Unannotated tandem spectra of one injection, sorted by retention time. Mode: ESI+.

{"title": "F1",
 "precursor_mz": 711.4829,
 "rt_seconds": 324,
 "ms2": [[109.075,3],[117.028,4],[123.092,5],[137.107,3],[176.973,3],[194.985,10],[225.204,4],[231.062,5],[298.237,4],[299.249,19],[341.260,100],[342.264,33],[343.260,4],[367.257,3],[523.471,9],[536.471,5],[537.488,6],[539.463,8]]}

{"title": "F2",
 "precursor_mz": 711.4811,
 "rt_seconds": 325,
 "ms2": [[97.072,3],[109.072,3],[111.088,5],[123.093,4],[129.075,3],[137.109,4],[194.986,8],[201.109,4],[225.204,5],[299.247,24],[300.250,3],[341.259,100],[342.260,23],[523.468,8],[536.465,4],[537.486,10],[539.463,6],[540.465,6]]}

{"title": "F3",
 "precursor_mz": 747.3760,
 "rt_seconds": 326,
 "ms2": [[194.984,5],[195.064,2],[211.058,2],[353.149,2],[518.277,2],[537.309,2],[566.253,2],[568.278,4],[569.278,2],[583.279,3],[691.310,3],[692.323,2],[730.381,3],[747.377,100]]}

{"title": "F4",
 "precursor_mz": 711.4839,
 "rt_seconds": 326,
 "ms2": [[95.056,4],[97.074,4],[111.089,3],[117.027,3],[137.107,3],[194.984,9],[198.957,4],[299.245,18],[300.248,6],[327.247,3],[341.259,100],[342.262,23],[343.265,5],[523.469,6],[536.478,4],[537.485,5],[539.462,9],[540.474,4]]}

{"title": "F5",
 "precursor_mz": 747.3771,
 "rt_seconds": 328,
 "ms2": [[131.008,5],[194.984,9],[267.124,3],[489.282,5],[537.300,4],[568.296,4],[691.315,7],[730.370,5],[747.376,100]]}

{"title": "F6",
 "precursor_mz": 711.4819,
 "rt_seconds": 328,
 "ms2": [[95.055,3],[109.074,5],[125.107,3],[137.108,5],[151.125,4],[194.985,11],[297.230,5],[299.246,15],[300.250,4],[341.260,100],[342.262,25],[343.269,4],[523.470,6],[536.475,4],[537.489,11],[538.490,4],[539.461,11],[540.464,3]]}

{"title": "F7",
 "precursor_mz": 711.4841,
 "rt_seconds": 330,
 "ms2": [[81.038,3],[95.057,4],[123.091,3],[137.110,3],[194.984,7],[198.957,3],[207.193,3],[225.205,2],[299.246,22],[300.251,2],[327.242,3],[341.259,100],[342.266,20],[523.474,6],[536.472,6],[537.482,5],[539.466,11],[540.466,4]]}

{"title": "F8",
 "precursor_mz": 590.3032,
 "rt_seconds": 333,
 "ms2": [[244.071,3],[245.070,2],[311.284,100],[312.287,33],[313.286,3],[510.345,4],[511.346,4],[547.286,6]]}

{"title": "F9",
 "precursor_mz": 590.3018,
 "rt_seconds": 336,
 "ms2": [[97.035,4],[244.075,6],[311.283,100],[312.289,27],[395.158,7],[547.284,4]]}

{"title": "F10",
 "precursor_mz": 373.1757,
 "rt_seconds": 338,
 "ms2": [[130.978,10],[133.075,21],[138.997,52],[147.057,9],[149.073,20],[153.015,44],[161.074,26],[162.083,36],[163.086,10],[167.035,10],[177.069,12],[178.079,12],[179.086,14],[191.033,9],[193.051,14],[195.066,100],[196.069,33],[373.176,46]]}

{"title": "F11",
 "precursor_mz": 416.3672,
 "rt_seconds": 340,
 "ms2": [[84.051,7],[88.046,4],[109.072,5],[114.064,10],[132.077,84],[133.082,10],[172.933,4],[228.962,4],[311.286,100],[312.286,20],[313.285,4],[416.370,32]]}

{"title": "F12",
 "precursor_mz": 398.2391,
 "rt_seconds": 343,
 "ms2": [[210.951,4],[228.963,8],[246.977,6],[396.153,3],[396.225,4],[398.238,100]]}

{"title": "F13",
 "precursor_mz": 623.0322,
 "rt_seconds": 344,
 "ms2": [[289.932,5],[331.945,11],[351.950,7],[353.947,5],[393.965,18],[413.971,13],[415.967,12],[455.983,17],[457.978,5],[475.990,17],[477.986,36],[540.004,95],[541.008,11],[558.015,29],[623.031,100]]}

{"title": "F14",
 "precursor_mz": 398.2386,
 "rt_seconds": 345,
 "ms2": [[136.907,7],[154.916,7],[228.964,7],[246.977,7],[303.000,6],[340.349,5],[396.216,4],[398.238,100]]}

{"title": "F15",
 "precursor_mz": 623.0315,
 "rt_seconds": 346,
 "ms2": [[289.931,6],[331.943,9],[351.952,8],[373.957,4],[393.964,20],[413.970,13],[415.968,11],[455.982,19],[457.979,6],[475.989,18],[477.985,38],[540.004,100],[541.008,9],[558.015,33],[623.031,91]]}

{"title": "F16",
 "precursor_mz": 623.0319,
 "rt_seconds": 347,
 "ms2": [[269.923,4],[287.935,5],[289.932,7],[331.944,11],[351.952,8],[353.947,5],[393.964,23],[395.959,4],[413.971,13],[415.965,12],[455.982,19],[457.977,6],[475.989,21],[477.986,37],[540.004,100],[541.008,9],[558.014,32],[623.031,89]]}

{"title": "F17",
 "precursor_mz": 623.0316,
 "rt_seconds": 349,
 "ms2": [[289.931,7],[290.917,4],[329.946,5],[331.944,8],[333.940,5],[351.952,10],[353.946,6],[393.964,23],[413.971,13],[415.966,13],[455.983,18],[457.979,6],[475.990,23],[477.985,38],[540.004,100],[541.004,9],[558.015,33],[623.031,92]]}

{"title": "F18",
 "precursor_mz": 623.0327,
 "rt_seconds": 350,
 "ms2": [[289.932,7],[290.916,5],[291.926,5],[331.945,13],[351.951,9],[353.948,5],[393.964,20],[395.958,4],[413.970,17],[415.965,14],[455.983,20],[457.979,6],[475.990,20],[477.986,41],[540.004,100],[541.006,10],[558.015,33],[623.032,88]]}

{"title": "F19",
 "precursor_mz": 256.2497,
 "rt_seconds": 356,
 "ms2": [[88.045,15],[102.063,9],[229.044,6],[256.250,100]]}

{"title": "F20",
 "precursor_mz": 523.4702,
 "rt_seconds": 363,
 "ms2": [[67.019,5],[71.052,10],[81.038,9],[83.055,10],[85.070,12],[95.056,25],[97.073,6],[109.074,22],[123.091,18],[137.108,5],[151.123,8],[207.193,9],[225.203,5],[283.250,5],[483.234,9],[484.228,6],[523.470,100]]}

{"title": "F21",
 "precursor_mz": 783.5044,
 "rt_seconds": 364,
 "ms2": [[71.052,1],[81.038,2],[83.054,2],[95.055,5],[97.074,2],[109.073,5],[111.089,3],[123.089,4],[137.108,2],[151.128,2],[184.054,12],[207.192,2],[225.207,2],[299.248,5],[300.247,1],[523.469,100],[524.473,41],[525.478,10]]}

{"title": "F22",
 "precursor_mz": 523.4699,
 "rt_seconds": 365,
 "ms2": [[69.038,6],[71.052,12],[81.040,9],[83.054,14],[85.069,12],[86.074,5],[95.056,39],[97.072,7],[109.073,38],[123.089,29],[137.108,22],[151.124,15],[207.195,10],[225.204,7],[484.231,6],[523.468,100]]}

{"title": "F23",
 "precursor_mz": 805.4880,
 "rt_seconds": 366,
 "ms2": [[109.074,1],[203.036,2],[265.000,1],[283.006,100],[284.010,5],[285.010,2],[401.204,1],[523.469,23],[524.475,7],[525.487,1],[545.450,3],[546.456,1],[563.251,2],[563.457,1],[805.488,13]]}

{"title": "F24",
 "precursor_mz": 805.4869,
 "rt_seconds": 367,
 "ms2": [[123.094,1],[203.035,1],[264.994,3],[283.007,100],[284.010,7],[285.012,1],[301.021,2],[401.201,2],[523.471,22],[524.475,8],[525.474,2],[545.454,2],[739.449,1],[805.488,13]]}

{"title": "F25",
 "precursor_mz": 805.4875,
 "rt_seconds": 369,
 "ms2": [[203.037,2],[264.991,2],[283.007,100],[284.010,6],[285.009,2],[301.020,1],[401.203,1],[523.469,21],[524.474,6],[525.478,1],[545.455,2],[563.255,1],[805.486,12]]}

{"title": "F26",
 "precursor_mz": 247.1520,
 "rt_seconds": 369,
 "ms2": [[98.032,7],[107.033,13],[120.054,21],[124.062,100],[125.065,7],[148.064,25],[153.045,5],[154.050,16],[165.092,6],[172.094,4],[245.112,4]]}

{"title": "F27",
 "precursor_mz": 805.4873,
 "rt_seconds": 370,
 "ms2": [[203.035,1],[264.995,4],[283.007,100],[284.010,5],[285.012,2],[301.015,1],[401.201,1],[523.470,19],[524.474,8],[525.474,2],[545.453,2],[563.254,1],[563.464,1],[739.449,1],[805.487,13]]}

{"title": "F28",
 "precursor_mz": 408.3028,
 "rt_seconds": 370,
 "ms2": [[80.987,20],[93.997,11],[95.004,6],[122.032,7],[136.048,9],[150.066,15],[164.083,22],[178.100,42],[179.101,5],[192.118,19],[193.120,6],[206.098,5],[206.133,12],[248.148,11],[249.149,6],[250.163,100],[251.168,13],[266.160,31]]}

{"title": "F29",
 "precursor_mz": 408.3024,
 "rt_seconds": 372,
 "ms2": [[80.987,17],[93.996,14],[108.015,6],[122.033,5],[136.049,12],[150.066,9],[164.086,21],[178.100,25],[192.119,12],[206.133,10],[221.158,5],[248.148,8],[250.164,100],[251.166,14],[266.158,30]]}

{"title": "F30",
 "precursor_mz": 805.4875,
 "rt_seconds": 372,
 "ms2": [[109.073,1],[264.997,2],[283.007,100],[284.010,6],[285.011,3],[301.021,1],[401.201,2],[523.471,21],[524.473,8],[525.475,2],[545.454,2],[546.457,1],[563.257,1],[805.488,15]]}

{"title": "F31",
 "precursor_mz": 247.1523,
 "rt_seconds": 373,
 "ms2": [[98.031,7],[120.055,12],[124.061,100],[125.067,5],[148.065,18],[154.051,9],[165.093,6],[172.092,4],[245.116,4]]}

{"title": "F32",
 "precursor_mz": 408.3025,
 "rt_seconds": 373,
 "ms2": [[80.986,24],[93.996,20],[108.015,6],[122.034,8],[136.049,5],[137.057,5],[150.066,15],[164.084,27],[178.100,19],[192.117,7],[206.134,25],[220.153,5],[221.156,9],[248.148,5],[250.164,100],[251.169,17],[266.160,27],[267.160,6]]}

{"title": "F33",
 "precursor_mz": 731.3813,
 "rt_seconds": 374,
 "ms2": [[184.059,2],[194.985,30],[211.060,2],[341.263,3],[343.267,2],[363.241,4],[520.296,5],[521.307,2],[535.470,3],[537.488,2],[561.447,4],[561.485,3],[579.467,2],[644.013,6],[675.321,2],[714.376,6],[715.379,5],[731.382,100]]}

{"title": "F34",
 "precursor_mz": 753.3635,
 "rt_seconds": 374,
 "ms2": [[109.074,2],[184.052,3],[198.956,5],[250.163,2],[495.443,2],[521.446,2],[523.471,5],[751.463,3],[753.362,100]]}

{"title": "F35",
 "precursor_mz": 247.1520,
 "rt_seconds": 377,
 "ms2": [[98.030,10],[107.033,5],[120.054,27],[124.061,100],[125.063,8],[148.064,17],[154.051,9],[165.090,11]]}

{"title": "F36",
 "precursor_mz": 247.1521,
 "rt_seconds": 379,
 "ms2": [[98.031,12],[107.033,10],[120.055,15],[124.061,100],[148.064,31],[154.053,15],[165.093,12],[189.094,5]]}

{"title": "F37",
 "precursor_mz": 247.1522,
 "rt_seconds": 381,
 "ms2": [[83.029,5],[98.032,12],[107.032,11],[120.054,17],[121.059,4],[124.061,100],[148.063,31],[154.052,8],[165.094,10],[189.093,4]]}

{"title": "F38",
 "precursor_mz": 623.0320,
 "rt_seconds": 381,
 "ms2": [[289.931,7],[290.918,5],[291.927,5],[331.944,13],[333.940,5],[351.953,7],[353.945,5],[393.964,25],[413.971,16],[415.967,13],[455.981,19],[457.979,6],[475.990,23],[477.985,37],[540.005,100],[541.005,10],[558.015,33],[623.032,91]]}

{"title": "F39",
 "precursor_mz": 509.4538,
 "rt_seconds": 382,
 "ms2": [[69.036,9],[81.038,15],[83.054,9],[85.069,10],[95.055,24],[97.072,8],[109.074,16],[111.092,14],[123.090,19],[207.197,10],[211.190,8],[256.252,27],[274.261,7],[283.250,35],[284.257,7],[507.307,5],[509.452,100]]}

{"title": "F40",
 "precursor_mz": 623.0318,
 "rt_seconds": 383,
 "ms2": [[289.931,6],[290.916,5],[329.949,5],[331.943,13],[351.952,8],[373.956,5],[393.965,22],[395.958,5],[413.972,16],[415.966,15],[455.984,21],[457.979,7],[475.989,22],[477.985,44],[540.004,100],[541.008,9],[558.015,36],[623.031,95]]}

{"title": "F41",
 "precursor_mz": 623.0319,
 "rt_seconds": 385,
 "ms2": [[289.931,6],[331.943,11],[351.952,10],[393.964,25],[395.963,4],[413.970,16],[415.967,17],[455.983,22],[457.980,6],[475.990,21],[477.986,41],[540.005,100],[541.005,10],[558.015,32],[623.031,97]]}

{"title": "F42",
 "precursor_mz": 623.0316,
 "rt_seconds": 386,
 "ms2": [[289.932,6],[331.944,10],[351.951,7],[353.947,4],[373.957,4],[393.963,23],[413.971,12],[415.966,13],[455.983,18],[457.979,6],[475.989,20],[477.986,39],[540.004,93],[541.007,10],[558.014,31],[623.032,100]]}

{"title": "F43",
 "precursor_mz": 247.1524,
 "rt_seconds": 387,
 "ms2": [[98.031,4],[107.033,8],[120.054,14],[124.061,100],[125.067,5],[148.063,27],[154.053,12],[155.054,4],[165.093,13]]}

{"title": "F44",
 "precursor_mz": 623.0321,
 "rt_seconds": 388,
 "ms2": [[269.923,6],[287.936,5],[289.931,7],[290.916,5],[331.945,11],[351.952,9],[353.945,5],[393.964,23],[413.972,16],[415.966,14],[455.982,21],[457.977,6],[475.990,24],[477.986,40],[540.004,99],[541.006,11],[558.014,34],[623.032,100]]}

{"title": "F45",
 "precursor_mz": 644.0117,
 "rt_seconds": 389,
 "ms2": [[97.074,6],[120.939,5],[255.218,32],[283.251,100],[284.254,17],[311.280,21],[312.291,10],[523.471,14],[524.482,10],[545.462,6],[640.587,15],[641.414,11],[641.590,12],[644.008,10]]}

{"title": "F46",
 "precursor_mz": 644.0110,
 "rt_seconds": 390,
 "ms2": [[255.218,28],[256.223,10],[283.251,100],[284.256,18],[311.285,29],[312.285,9],[523.472,15],[545.452,17],[546.453,9],[640.589,12],[641.418,6],[641.596,14],[642.410,5],[644.012,15]]}

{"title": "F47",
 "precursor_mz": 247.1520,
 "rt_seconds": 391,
 "ms2": [[83.029,6],[107.034,6],[120.053,17],[124.061,100],[125.064,10],[148.063,19],[154.049,12],[165.090,6],[172.093,3]]}

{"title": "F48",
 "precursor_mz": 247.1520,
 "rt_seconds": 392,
 "ms2": [[83.028,3],[107.031,7],[108.035,3],[120.054,16],[124.061,100],[125.066,4],[148.065,16],[154.053,11],[165.092,8]]}

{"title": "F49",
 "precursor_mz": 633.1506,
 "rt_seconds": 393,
 "ms2": [[194.987,2],[223.046,2],[224.049,1],[225.045,1],[283.042,1],[284.994,1],[285.993,1],[286.993,2],[299.049,2],[301.046,3],[355.061,3],[356.064,4],[357.056,5],[358.062,2],[361.023,2],[371.093,1],[372.095,1],[633.149,100]]}

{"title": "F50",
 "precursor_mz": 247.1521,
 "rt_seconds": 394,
 "ms2": [[70.034,3],[83.029,4],[120.055,16],[124.061,100],[125.067,6],[148.063,35],[149.068,6],[154.051,12],[165.092,9]]}

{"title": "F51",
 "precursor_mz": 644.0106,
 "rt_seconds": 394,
 "ms2": [[255.217,23],[256.221,11],[283.250,100],[284.255,28],[311.285,24],[312.287,8],[321.115,4],[523.471,26],[524.475,8],[545.451,5],[640.588,13],[641.418,4],[641.595,14],[644.004,6]]}

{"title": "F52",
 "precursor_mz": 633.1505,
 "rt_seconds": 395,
 "ms2": [[223.048,3],[224.048,1],[225.027,2],[225.047,2],[227.025,1],[284.996,2],[286.994,3],[299.053,3],[300.056,1],[301.047,2],[355.060,3],[356.062,3],[357.057,5],[358.061,2],[361.020,1],[372.087,1],[373.090,1],[633.150,100]]}

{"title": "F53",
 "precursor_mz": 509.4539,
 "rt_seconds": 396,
 "ms2": [[71.052,5],[81.038,12],[83.055,8],[85.069,17],[95.056,30],[97.071,9],[109.073,18],[111.090,9],[119.059,5],[123.092,15],[137.109,12],[145.078,7],[151.127,5],[211.185,12],[256.250,25],[283.251,22],[507.359,5],[509.454,100]]}

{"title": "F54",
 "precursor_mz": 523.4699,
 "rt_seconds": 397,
 "ms2": [[67.019,7],[81.040,11],[83.054,8],[85.071,19],[95.056,38],[97.072,16],[98.075,7],[109.073,44],[111.088,10],[123.091,14],[135.094,7],[137.109,18],[151.124,18],[165.148,8],[207.193,11],[225.206,11],[521.454,17],[523.470,100]]}

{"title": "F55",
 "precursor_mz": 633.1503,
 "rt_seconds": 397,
 "ms2": [[95.054,2],[223.046,6],[225.028,3],[227.027,2],[283.033,2],[284.995,2],[285.999,3],[286.999,3],[299.052,2],[301.053,3],[302.048,2],[355.063,5],[356.064,5],[357.061,9],[359.018,3],[361.018,3],[373.092,2],[633.150,100]]}

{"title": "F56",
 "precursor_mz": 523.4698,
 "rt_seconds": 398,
 "ms2": [[69.037,6],[71.052,7],[81.039,17],[83.056,12],[85.071,12],[95.056,45],[97.072,16],[109.073,33],[111.089,17],[123.091,19],[135.093,6],[137.108,15],[151.126,12],[207.192,19],[225.204,7],[283.255,7],[521.447,21],[523.469,100]]}

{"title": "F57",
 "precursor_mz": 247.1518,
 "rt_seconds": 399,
 "ms2": [[83.029,6],[98.030,3],[107.034,7],[120.055,8],[124.061,100],[125.064,3],[148.064,30],[149.064,4],[154.051,11],[155.054,4],[165.091,7],[172.095,5]]}

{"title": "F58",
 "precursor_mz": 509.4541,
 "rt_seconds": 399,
 "ms2": [[71.052,7],[81.038,21],[85.071,12],[95.056,43],[97.071,10],[98.076,5],[109.074,28],[111.089,13],[119.059,8],[123.091,22],[137.109,16],[151.126,5],[211.190,11],[225.204,5],[256.248,18],[283.250,26],[507.365,7],[509.454,100]]}

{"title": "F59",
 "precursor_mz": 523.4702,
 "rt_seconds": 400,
 "ms2": [[81.039,10],[83.054,7],[85.070,13],[95.056,44],[96.059,5],[97.074,10],[109.074,32],[111.089,5],[123.090,19],[135.091,4],[137.109,14],[149.110,5],[151.125,10],[207.194,5],[283.250,5],[521.382,5],[521.452,11],[523.469,100]]}

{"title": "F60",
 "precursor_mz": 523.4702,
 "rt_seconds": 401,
 "ms2": [[71.053,9],[81.038,15],[83.054,8],[85.070,15],[95.056,31],[97.073,9],[109.074,26],[110.077,4],[111.089,10],[112.091,4],[123.091,20],[137.108,14],[151.125,10],[207.195,8],[208.194,4],[225.204,5],[521.455,11],[523.469,100]]}

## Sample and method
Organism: Micrococcus sp.
MS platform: impact HD
Preparation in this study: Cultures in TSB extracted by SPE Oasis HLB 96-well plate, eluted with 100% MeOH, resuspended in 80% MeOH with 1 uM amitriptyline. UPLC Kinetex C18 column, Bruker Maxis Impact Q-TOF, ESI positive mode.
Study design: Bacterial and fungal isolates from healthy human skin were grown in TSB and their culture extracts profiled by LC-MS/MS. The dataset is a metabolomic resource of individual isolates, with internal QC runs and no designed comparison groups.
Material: culture extract of skin isolate
Medium: TSB
Extract: SPE HLB, 100% MeOH elution
Setting: human skin isolate
Project: Human Skin Microbiome Isolates
